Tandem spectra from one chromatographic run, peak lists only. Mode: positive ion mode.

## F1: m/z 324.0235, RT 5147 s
|peak_mz|INTENSITY|
|:---|:---|
|180.0612|159|
|236.0908|70|
|243.0188|79|
|246.9959|76|
|263.9623|999|
|264.9515|862|
|266.0775|278|
|267.0883|106|
|283.1385|95|
|295.3166|60|
|296.1406|74|
|305.3731|147|
|306.2608|974|
|307.2321|261|

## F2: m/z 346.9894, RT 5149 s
|peak_mz|INTENSITY|
|:---|:---|
|109.1164|97|
|187.1138|114|
|195.1105|116|
|241.0962|125|
|249.2875|114|
|251.2486|126|
|262.1521|134|
|264.9261|104|
|287.1469|401|
|288.1260|94|
|289.1448|406|
|305.2122|176|
|329.3427|999|
|330.2643|122|

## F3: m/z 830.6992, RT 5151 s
|peak_mz|INTENSITY|
|:---|:---|
|184.0192|999|
|573.7039|70|
|584.5704|42|
|594.6025|42|
|656.6403|46|
|690.7111|46|
|716.8078|49|
|745.7146|59|
|770.7416|158|
|771.5928|132|
|772.5751|53|
|796.3057|51|
|812.8190|249|
|813.6543|131|

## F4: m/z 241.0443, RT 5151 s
|peak_mz|INTENSITY|
|:---|:---|
|139.9683|268|
|139.9971|766|
|140.9813|41|
|158.0074|73|
|163.9684|197|
|163.9972|316|
|177.0084|67|
|180.9947|234|
|181.0235|644|
|181.9787|999|
|182.0091|48|
|182.9916|468|
|187.0041|39|
|199.0339|89|

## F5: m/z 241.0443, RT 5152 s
|peak_mz|INTENSITY|
|:---|:---|
|153.0604|24|
|169.2046|26|
|171.1363|24|
|180.9937|999|
|181.9930|798|
|183.0647|109|
|195.2041|73|
|197.1420|41|
|199.1574|106|
|205.2589|70|
|223.1470|490|
|224.1682|36|
|225.1987|21|

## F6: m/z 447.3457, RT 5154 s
|peak_mz|INTENSITY|
|:---|:---|
|85.0375|200|
|98.9998|175|
|141.0186|734|
|148.9836|49|
|289.0406|999|
|307.1307|264|
|429.4196|57|
|431.1812|22|

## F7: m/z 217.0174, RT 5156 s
|peak_mz|INTENSITY|
|:---|:---|
|59.0747|130|
|111.1115|144|
|115.0855|128|
|128.9886|192|
|155.0135|880|
|157.0134|573|
|157.9265|141|
|161.0286|74|
|173.1451|670|
|173.9816|112|
|174.9730|92|
|180.9026|87|
|189.0442|85|
|199.0898|999|

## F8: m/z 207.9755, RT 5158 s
|peak_mz|INTENSITY|
|:---|:---|
|150.0088|14|
|151.1230|11|
|153.1147|11|
|166.0854|32|
|190.1208|16|
|207.9756|999|

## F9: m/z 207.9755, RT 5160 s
|peak_mz|INTENSITY|
|:---|:---|
|97.0912|88|
|99.9764|345|
|116.0678|279|
|136.0848|172|
|150.1151|81|
|150.9964|194|
|162.1872|145|
|164.0992|117|
|165.0323|277|
|165.9600|869|
|173.1854|161|
|180.1019|413|
|190.0941|999|
|191.1185|568|

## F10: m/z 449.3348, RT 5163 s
|peak_mz|INTENSITY|
|:---|:---|
|142.1322|153|
|143.1734|137|
|289.3000|117|
|290.2468|419|
|291.1593|447|
|308.3072|217|
|309.2717|199|
|367.1445|234|
|387.3752|124|
|389.3031|306|
|391.2192|184|
|405.1010|102|
|431.4414|999|
|432.4115|291|

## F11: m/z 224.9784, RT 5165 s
|peak_mz|INTENSITY|
|:---|:---|
|123.0786|105|
|124.0880|45|
|161.0716|76|
|164.0679|66|
|165.0606|140|
|167.0800|67|
|168.1508|70|
|179.1396|220|
|181.0789|42|
|183.1402|215|
|184.0485|49|
|197.2118|60|
|207.1638|999|
|208.1799|146|

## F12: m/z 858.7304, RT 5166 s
|peak_mz|INTENSITY|
|:---|:---|
|183.9689|999|
|574.1144|24|
|594.5270|34|
|602.4687|29|
|742.9011|33|
|772.5403|26|
|773.5443|48|
|776.8204|30|
|798.6202|120|
|799.6848|102|
|800.7123|55|
|840.8840|80|
|850.0772|24|
|858.7203|328|

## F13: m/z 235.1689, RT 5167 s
|peak_mz|INTENSITY|
|:---|:---|
|112.0322|32|
|123.0730|51|
|135.1242|25|
|138.0987|61|
|147.0015|25|
|175.1164|35|
|176.0897|49|
|177.0687|53|
|178.1613|35|
|179.0584|199|
|193.0190|999|
|194.0814|97|
|217.2198|559|
|218.1479|85|

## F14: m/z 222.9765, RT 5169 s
|peak_mz|INTENSITY|
|:---|:---|
|147.1123|101|
|149.1420|130|
|163.1020|401|
|165.1561|190|
|167.0959|86|
|177.2145|180|
|180.0386|89|
|181.1780|284|
|181.9911|243|
|187.1248|166|
|195.1722|209|
|205.2538|999|
|205.9525|104|
|207.1411|138|

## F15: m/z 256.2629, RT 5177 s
|peak_mz|INTENSITY|
|:---|:---|
|174.9990|82|
|181.0355|112|
|195.0926|114|
|196.0595|266|
|197.0630|147|
|198.1584|93|
|210.0754|74|
|212.1359|85|
|214.1212|90|
|220.1903|186|
|221.2199|72|
|224.1730|77|
|238.0999|999|
|239.1237|937|

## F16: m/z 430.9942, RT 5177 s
|peak_mz|INTENSITY|
|:---|:---|
|98.9837|999|
|104.9918|250|
|184.1463|29|
|208.9526|353|
|210.9495|167|
|211.7979|28|
|280.2992|30|
|311.2936|190|
|312.2985|49|
|320.9163|60|
|343.0140|37|
|372.9330|29|
|375.3993|31|
|397.2140|28|

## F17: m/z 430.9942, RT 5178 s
|peak_mz|INTENSITY|
|:---|:---|
|104.9430|69|
|208.9257|94|
|311.2939|187|
|318.9750|412|
|320.9183|999|
|325.2151|49|
|343.0413|95|
|349.0527|148|
|370.4468|81|
|371.1976|215|
|373.1949|94|
|385.4052|46|
|412.3868|116|
|413.3731|203|

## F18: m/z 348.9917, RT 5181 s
|peak_mz|INTENSITY|
|:---|:---|
|91.9609|460|
|95.0853|599|
|113.9605|497|
|118.0675|571|
|180.1455|513|
|220.1898|482|
|256.9038|643|
|288.9834|999|
|298.8428|600|
|304.2362|555|

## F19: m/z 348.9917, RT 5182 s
|peak_mz|INTENSITY|
|:---|:---|
|123.1146|343|
|203.2137|349|
|233.2424|294|
|246.9818|410|
|267.1360|642|
|275.2101|305|
|287.2499|298|
|289.2589|833|
|290.2221|259|
|291.1407|999|
|305.2257|381|
|307.0343|249|
|332.3574|573|
|340.4189|420|

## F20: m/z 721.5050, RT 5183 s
|peak_mz|INTENSITY|
|:---|:---|
|184.1177|210|
|463.3019|201|
|483.4409|337|
|639.5714|498|
|647.5516|347|
|660.8716|281|
|661.4976|857|
|662.5645|284|
|663.4916|530|
|677.6413|277|
|702.7278|238|
|703.7618|999|
|704.6739|849|
|705.5994|290|

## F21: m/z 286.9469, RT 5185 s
|peak_mz|INTENSITY|
|:---|:---|
|98.9833|51|
|104.9919|999|
|105.9571|25|
|108.8978|27|
|131.8625|22|
|137.8277|31|
|159.8740|32|
|160.9756|45|
|177.0673|485|
|204.2400|23|
|204.9618|27|

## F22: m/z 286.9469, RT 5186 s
|peak_mz|INTENSITY|
|:---|:---|
|104.8967|999|
|105.8892|52|
|177.0858|179|
|186.9994|101|
|203.0066|57|
|206.1164|79|
|213.0471|111|
|227.0484|138|
|229.0801|151|
|241.0544|58|
|244.0206|58|
|245.0431|115|
|269.2352|623|
|270.1407|148|

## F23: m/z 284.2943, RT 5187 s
|peak_mz|INTENSITY|
|:---|:---|
|123.0676|49|
|137.0777|47|
|151.0063|51|
|191.2358|44|
|199.9761|81|
|203.0577|122|
|224.1472|90|
|225.1479|168|
|226.2353|62|
|242.1702|54|
|243.1244|56|
|249.2742|380|
|266.2850|530|
|267.3278|999|

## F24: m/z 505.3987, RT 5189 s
|peak_mz|INTENSITY|
|:---|:---|
|249.2414|54|
|351.3238|55|
|411.3250|58|
|423.0791|98|
|431.4523|83|
|445.2878|339|
|446.3096|82|
|447.3581|191|
|459.5099|119|
|461.4270|114|
|487.5423|999|
|488.4405|247|
|496.7794|424|
|497.4890|83|

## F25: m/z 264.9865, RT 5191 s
|peak_mz|INTENSITY|
|:---|:---|
|97.1008|20|
|221.9921|70|
|222.9764|999|
|223.9777|781|
|224.9784|265|
|247.2415|61|
|264.9864|867|

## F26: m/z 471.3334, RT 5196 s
|peak_mz|INTENSITY|
|:---|:---|
|253.2401|207|
|297.2292|168|
|331.3183|189|
|383.2547|185|
|386.2442|262|
|387.1062|259|
|389.2441|179|
|397.3835|265|
|411.2031|414|
|413.3344|575|
|435.4406|184|
|453.3937|999|
|454.4643|653|
|462.5140|196|

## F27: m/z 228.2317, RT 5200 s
|peak_mz|INTENSITY|
|:---|:---|
|88.0976|107|
|126.9880|91|
|128.0276|395|
|140.0303|100|
|154.0007|80|
|168.0982|590|
|170.1769|314|
|171.0549|167|
|175.1265|123|
|183.0166|114|
|186.0693|245|
|187.0150|168|
|210.0977|999|
|211.0391|387|

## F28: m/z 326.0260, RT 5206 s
|peak_mz|INTENSITY|
|:---|:---|
|149.1696|33|
|207.1682|45|
|209.2244|52|
|212.1250|33|
|244.3068|35|
|265.0977|42|
|266.0442|999|
|267.0169|632|
|268.1952|58|
|282.2059|39|
|290.2584|58|
|291.2601|34|
|308.3015|255|
|309.2257|45|

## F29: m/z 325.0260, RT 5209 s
|peak_mz|INTENSITY|
|:---|:---|
|181.0222|112|
|193.1677|91|
|209.1169|76|
|237.2087|110|
|243.1236|83|
|265.0529|753|
|265.9781|755|
|267.0453|387|
|279.3059|94|
|283.1187|118|
|289.3620|102|
|306.3108|131|
|307.2886|999|
|308.2480|86|

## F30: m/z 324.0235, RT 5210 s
|peak_mz|INTENSITY|
|:---|:---|
|179.0737|102|
|180.1177|138|
|181.0705|125|
|240.1686|75|
|242.0517|100|
|264.1595|999|
|265.0173|962|
|266.0556|223|
|282.2112|116|
|288.2610|96|
|296.3036|80|
|305.2352|111|
|306.2769|802|
|307.2264|347|

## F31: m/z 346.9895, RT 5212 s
|peak_mz|INTENSITY|
|:---|:---|
|187.1682|151|
|219.0305|212|
|229.1772|144|
|250.2516|104|
|273.2226|182|
|285.2340|209|
|287.2413|576|
|289.1102|458|
|290.2080|114|
|304.0547|197|
|305.0090|289|
|305.8685|179|
|329.2711|999|
|330.2552|305|

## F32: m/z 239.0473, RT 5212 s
|peak_mz|INTENSITY|
|:---|:---|
|116.9676|216|
|117.9709|78|
|138.0000|575|
|156.0117|46|
|162.0001|330|
|179.0264|999|
|180.0110|63|
|180.9945|439|
|182.1536|110|
|195.0358|56|
|196.0390|307|
|197.0402|733|
|221.2019|41|
|222.1847|44|

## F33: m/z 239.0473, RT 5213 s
|peak_mz|INTENSITY|
|:---|:---|
|133.0272|113|
|137.1406|46|
|138.0790|37|
|164.0566|38|
|178.9925|999|
|179.9421|46|
|181.0341|51|
|182.1440|65|
|193.1184|61|
|195.0494|51|
|196.1151|117|
|196.9868|336|
|221.1877|361|
|222.1642|94|

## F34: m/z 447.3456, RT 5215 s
|peak_mz|INTENSITY|
|:---|:---|
|85.0640|192|
|99.0415|183|
|141.0673|828|
|148.9632|66|
|287.7761|33|
|289.1367|999|
|307.2036|345|
|429.3688|75|
|431.2473|25|

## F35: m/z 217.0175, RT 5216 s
|peak_mz|INTENSITY|
|:---|:---|
|59.0230|137|
|109.0486|40|
|111.1363|86|
|121.0599|44|
|132.9922|60|
|155.0973|740|
|157.0780|750|
|157.9106|77|
|159.0054|118|
|173.0572|750|
|175.1381|92|
|182.1345|96|
|199.0876|999|
|200.1950|92|

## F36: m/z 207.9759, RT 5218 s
|peak_mz|INTENSITY|
|:---|:---|
|125.0711|13|
|160.0215|10|
|166.0859|33|
|190.1224|18|
|207.9756|999|

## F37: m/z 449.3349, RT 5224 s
|peak_mz|INTENSITY|
|:---|:---|
|85.0409|125|
|141.1359|181|
|142.1053|186|
|179.0362|101|
|290.1443|292|
|291.2234|232|
|309.2215|143|
|365.2142|173|
|367.1476|169|
|389.2197|311|
|390.2700|126|
|391.3530|120|
|431.4100|999|
|432.3466|206|

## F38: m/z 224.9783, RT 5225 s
|peak_mz|INTENSITY|
|:---|:---|
|110.9752|120|
|137.0448|88|
|161.0963|126|
|165.0818|136|
|166.9409|125|
|168.1830|120|
|179.0688|353|
|182.2049|114|
|183.0272|258|
|183.9634|88|
|189.0965|121|
|197.1753|109|
|207.1134|999|
|208.0426|230|

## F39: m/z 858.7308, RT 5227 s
|peak_mz|INTENSITY|
|:---|:---|
|183.9886|999|
|185.0063|40|
|594.6014|54|
|600.6067|37|
|675.7916|43|
|770.9528|45|
|773.4036|36|
|776.5274|50|
|798.7431|166|
|799.7736|54|
|801.2280|30|
|817.8295|33|
|840.6949|155|
|841.7468|56|

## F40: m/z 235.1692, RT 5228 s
|peak_mz|INTENSITY|
|:---|:---|
|135.0899|58|
|147.0695|58|
|165.1460|45|
|175.1607|117|
|176.0337|82|
|177.0869|95|
|179.1013|272|
|191.1231|46|
|192.1366|76|
|193.0199|999|
|193.9163|139|
|199.2148|77|
|217.2166|465|
|218.2136|102|

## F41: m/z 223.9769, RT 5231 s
|peak_mz|INTENSITY|
|:---|:---|
|110.0621|529|
|116.0133|434|
|124.0883|401|
|148.0058|714|
|150.0419|146|
|155.1715|183|
|164.0957|999|
|165.0708|216|
|167.1115|184|
|179.0842|229|
|182.1200|426|
|183.0498|148|
|206.1707|951|
|207.2490|388|

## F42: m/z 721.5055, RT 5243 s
|peak_mz|INTENSITY|
|:---|:---|
|457.1116|239|
|590.5994|217|
|596.2402|206|
|601.5951|239|
|620.0900|146|
|661.6995|623|
|662.4700|186|
|663.6474|160|
|665.5703|188|
|675.8033|154|
|703.6860|999|
|704.7014|880|
|705.5923|371|
|713.4391|148|

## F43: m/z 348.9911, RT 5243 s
|peak_mz|INTENSITY|
|:---|:---|
|98.9504|597|
|119.0200|563|
|123.1151|744|
|155.0202|512|
|184.9846|582|
|207.9746|657|
|260.7668|643|
|286.1183|588|
|288.9799|999|

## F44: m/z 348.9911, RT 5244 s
|peak_mz|INTENSITY|
|:---|:---|
|195.0952|135|
|233.1020|96|
|235.2617|127|
|261.2222|177|
|267.0302|188|
|285.2671|278|
|289.1808|179|
|290.1163|115|
|291.0864|220|
|291.9753|129|
|303.2475|146|
|305.1889|234|
|321.3186|246|
|331.2256|999|

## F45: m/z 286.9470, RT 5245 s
|peak_mz|INTENSITY|
|:---|:---|
|104.9919|999|
|160.9754|40|
|162.9734|39|
|163.9408|30|
|177.0670|446|
|205.2537|26|

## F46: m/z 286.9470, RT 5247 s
|peak_mz|INTENSITY|
|:---|:---|
|104.9632|999|
|177.1119|161|
|183.0306|76|
|187.1206|74|
|203.1117|81|
|205.0739|305|
|229.0559|300|
|241.2123|114|
|243.1843|73|
|244.1104|61|
|245.1504|142|
|259.2018|72|
|269.2527|704|
|270.2432|90|

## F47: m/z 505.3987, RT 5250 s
|peak_mz|INTENSITY|
|:---|:---|
|283.0310|78|
|367.4524|91|
|421.0960|87|
|431.4100|122|
|444.7971|166|
|445.4617|321|
|446.2008|84|
|447.2494|196|
|461.4903|86|
|469.4374|181|
|487.5128|999|
|488.3744|448|
|496.2841|136|
|497.0023|395|

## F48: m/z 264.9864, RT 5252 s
|peak_mz|INTENSITY|
|:---|:---|
|95.0851|20|
|221.9927|60|
|222.9765|999|
|223.9778|777|
|224.9785|243|
|247.2422|50|
|247.9717|22|
|264.9865|830|

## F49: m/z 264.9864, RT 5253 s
|peak_mz|INTENSITY|
|:---|:---|
|95.0572|67|
|109.1401|58|
|135.1431|43|
|137.0917|50|
|163.1869|71|
|177.0997|57|
|191.1936|53|
|205.2057|122|
|207.1414|77|
|209.1194|40|
|219.1437|71|
|223.1369|46|
|247.2376|999|
|248.1151|85|

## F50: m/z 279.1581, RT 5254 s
|peak_mz|INTENSITY|
|:---|:---|
|123.1425|93|
|149.0215|309|
|167.0293|359|
|205.0790|999|
|206.9964|107|
|219.0579|162|
|221.0872|219|
|222.0853|116|
|233.0873|153|
|235.0524|88|
|251.2309|117|
|261.1152|952|
|262.2365|246|
|263.2779|114|

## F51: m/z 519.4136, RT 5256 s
|peak_mz|INTENSITY|
|:---|:---|
|137.1579|116|
|379.3004|114|
|435.1415|138|
|437.2823|249|
|438.2369|135|
|445.1700|226|
|459.3222|630|
|460.5502|130|
|461.2156|209|
|463.2085|126|
|483.6993|239|
|501.4447|999|
|502.4227|225|
|510.8664|211|

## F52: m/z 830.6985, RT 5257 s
|peak_mz|INTENSITY|
|:---|:---|
|184.0105|999|
|574.3642|122|
|575.3035|45|
|647.7003|44|
|684.4774|47|
|689.7744|162|
|726.9321|62|
|748.1611|52|
|759.8940|52|
|771.4288|155|
|786.8196|57|
|795.2070|43|
|812.7551|247|
|813.8698|132|

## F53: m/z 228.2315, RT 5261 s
|peak_mz|INTENSITY|
|:---|:---|
|88.1201|78|
|128.0801|417|
|144.1117|132|
|164.0943|99|
|166.9539|72|
|168.0214|465|
|169.1870|158|
|170.1504|330|
|171.0700|98|
|183.1277|84|
|186.1980|127|
|199.9852|72|
|210.2009|999|
|211.2044|382|

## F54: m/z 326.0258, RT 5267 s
|peak_mz|INTENSITY|
|:---|:---|
|195.1090|42|
|237.2740|48|
|238.1596|42|
|252.1792|39|
|265.9970|999|
|267.0314|587|
|268.2145|109|
|280.1439|48|
|283.1954|41|
|284.2078|115|
|285.0271|48|
|291.2650|60|
|308.3118|431|
|309.1733|184|

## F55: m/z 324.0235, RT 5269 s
|peak_mz|INTENSITY|
|:---|:---|
|179.1191|88|
|193.2151|72|
|236.2136|127|
|239.0693|94|
|243.1062|74|
|250.2010|116|
|263.9690|885|
|264.9940|999|
|266.0934|112|
|267.2721|78|
|280.3246|95|
|292.2106|92|
|306.2698|778|
|307.1874|295|

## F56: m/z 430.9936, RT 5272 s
|peak_mz|INTENSITY|
|:---|:---|
|98.9836|999|
|104.9917|148|
|121.9716|26|
|187.9355|27|
|205.9617|29|
|206.2102|24|
|208.9521|141|
|210.1210|26|
|210.9498|79|
|311.2932|294|
|312.2963|42|
|343.0106|35|
|363.9673|35|

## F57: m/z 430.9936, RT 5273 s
|peak_mz|INTENSITY|
|:---|:---|
|104.9326|160|
|208.9504|145|
|237.0938|87|
|311.2938|530|
|318.8829|669|
|320.9950|999|
|321.9353|97|
|343.0626|126|
|349.0431|334|
|371.2168|168|
|373.2110|170|
|385.4755|92|
|413.1825|383|
|414.3390|77|

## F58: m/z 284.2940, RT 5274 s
|peak_mz|INTENSITY|
|:---|:---|
|153.1611|35|
|185.1518|20|
|199.0381|20|
|203.1855|23|
|211.1705|36|
|213.1786|23|
|224.0932|64|
|225.1494|40|
|226.1364|24|
|242.2800|42|
|266.2003|163|
|267.2641|404|
|268.1371|18|
|284.2981|999|

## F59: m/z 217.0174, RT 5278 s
|peak_mz|INTENSITY|
|:---|:---|
|111.0822|208|
|115.0408|96|
|133.1438|186|
|147.1353|94|
|154.9791|780|
|157.0809|804|
|157.9561|198|
|158.9891|192|
|161.1219|183|
|173.0006|907|
|174.0423|100|
|175.1183|94|
|199.0282|999|
|217.0170|966|

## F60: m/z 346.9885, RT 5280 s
|peak_mz|INTENSITY|
|:---|:---|
|104.8938|133|
|135.0801|140|
|160.9708|148|
|187.1542|157|
|207.0419|234|
|259.2345|111|
|262.2809|113|
|287.0572|507|
|289.0071|282|
|301.1314|142|
|303.2185|234|
|305.1790|248|
|329.2813|999|
|345.0641|172|

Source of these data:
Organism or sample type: Homo sapiens
Mass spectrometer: LTQ Orbitrap Velos
Study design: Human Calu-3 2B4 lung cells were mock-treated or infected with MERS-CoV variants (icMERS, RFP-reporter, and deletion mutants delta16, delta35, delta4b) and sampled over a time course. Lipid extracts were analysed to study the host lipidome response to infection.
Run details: time: 24 hours; treatment: MERS-CoV expressing RFP infection; method: lipidomics, positive mode; material: Calu-3 2B4 cells
Title: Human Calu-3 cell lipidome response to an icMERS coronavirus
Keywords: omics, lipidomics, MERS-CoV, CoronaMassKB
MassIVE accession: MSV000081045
